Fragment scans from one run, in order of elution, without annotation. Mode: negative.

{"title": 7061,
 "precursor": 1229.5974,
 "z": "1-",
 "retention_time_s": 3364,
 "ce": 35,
 "peak_mz": [967.522, 1211.562, 903.610, 879.523, 733.469, 941.542, 1067.645, 1083.524, 885.430, 457.344],
 "I": [100, 70, 49, 33, 23, 22, 19, 14, 11, 6]}

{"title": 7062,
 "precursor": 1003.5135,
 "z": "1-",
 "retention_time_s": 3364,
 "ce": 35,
 "peak_mz": [661.687, 411.209, 839.850, 985.633, 749.579, 960.944, 855.271, 984.525, 953.189, 958.964],
 "I": [100, 76, 70, 67, 60, 59, 54, 52, 49, 40]}

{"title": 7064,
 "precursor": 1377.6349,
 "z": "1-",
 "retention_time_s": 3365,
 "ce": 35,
 "peak_mz": [1189.610, 1171.501, 1335.608, 1231.552, 1359.448, 1317.580, 1025.480, 1213.575, 967.460, 1009.472],
 "I": [100, 96, 87, 65, 49, 34, 25, 21, 17, 17]}

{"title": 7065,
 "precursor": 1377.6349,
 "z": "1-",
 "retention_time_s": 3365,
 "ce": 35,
 "peak_mz": [1171.558, 1335.546, 1189.538, 1359.433, 1231.521, 1190.539, 1172.658, 1336.679, 1317.427, 967.453],
 "I": [100, 96, 79, 60, 54, 40, 39, 38, 33, 28]}

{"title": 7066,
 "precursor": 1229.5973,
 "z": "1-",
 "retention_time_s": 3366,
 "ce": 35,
 "peak_mz": [967.502, 1211.577, 903.468, 879.497, 733.515, 941.652, 1067.649, 1083.651, 885.363, 751.598],
 "I": [100, 72, 43, 35, 24, 24, 16, 12, 11, 10]}

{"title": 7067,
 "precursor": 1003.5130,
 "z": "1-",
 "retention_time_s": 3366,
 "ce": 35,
 "peak_mz": [941.274, 943.356, 519.291, 661.631, 927.564, 749.624, 765.593, 599.314, 485.577, 582.429],
 "I": [100, 90, 75, 55, 53, 38, 28, 23, 23, 20]}

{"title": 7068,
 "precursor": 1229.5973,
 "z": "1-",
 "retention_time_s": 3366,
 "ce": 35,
 "peak_mz": [967.559, 1211.622, 968.564, 879.484, 903.555, 941.541, 1212.643, 733.462, 880.575, 904.659],
 "I": [100, 71, 56, 47, 42, 42, 38, 29, 24, 20]}

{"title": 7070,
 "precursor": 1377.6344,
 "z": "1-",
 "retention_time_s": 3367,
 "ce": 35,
 "peak_mz": [1335.566, 1189.566, 1171.563, 1231.457, 1359.494, 1336.574, 1190.502, 1172.600, 1317.499, 1360.640],
 "I": [100, 95, 93, 57, 57, 49, 41, 40, 32, 31]}

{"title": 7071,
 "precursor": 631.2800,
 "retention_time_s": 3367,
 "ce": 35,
 "peak_mz": [599.283, 508.250, 378.929, 613.237, 555.328, 581.324, 537.415, 490.362, 601.325, 476.305],
 "I": [100, 40, 30, 25, 16, 14, 6, 5, 4, 3]}

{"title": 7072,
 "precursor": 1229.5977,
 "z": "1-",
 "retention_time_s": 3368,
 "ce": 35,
 "peak_mz": [967.560, 1211.492, 879.498, 903.550, 968.605, 1212.511, 733.448, 941.538, 904.661, 1067.650],
 "I": [100, 89, 62, 46, 39, 37, 31, 28, 22, 19]}

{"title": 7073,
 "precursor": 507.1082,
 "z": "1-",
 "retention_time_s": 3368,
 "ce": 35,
 "peak_mz": [253.137, 471.201, 477.300, 486.973, 488.316, 418.433, 463.891, 247.146, 271.228, 327.194],
 "I": [100, 25, 13, 11, 11, 8, 8, 7, 6, 6]}

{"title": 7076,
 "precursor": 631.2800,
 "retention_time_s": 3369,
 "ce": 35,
 "peak_mz": [599.291, 508.249, 613.368, 378.981, 555.378, 581.379, 537.300, 476.263, 490.312, 601.474],
 "I": [100, 45, 24, 18, 16, 14, 8, 5, 5, 4]}

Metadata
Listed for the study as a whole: food metagenome, blank sample
Acquired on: LTQ-FT (Thermo Fisher Scientific)
Sample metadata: food: Tofu; organism: food metagenome
Title: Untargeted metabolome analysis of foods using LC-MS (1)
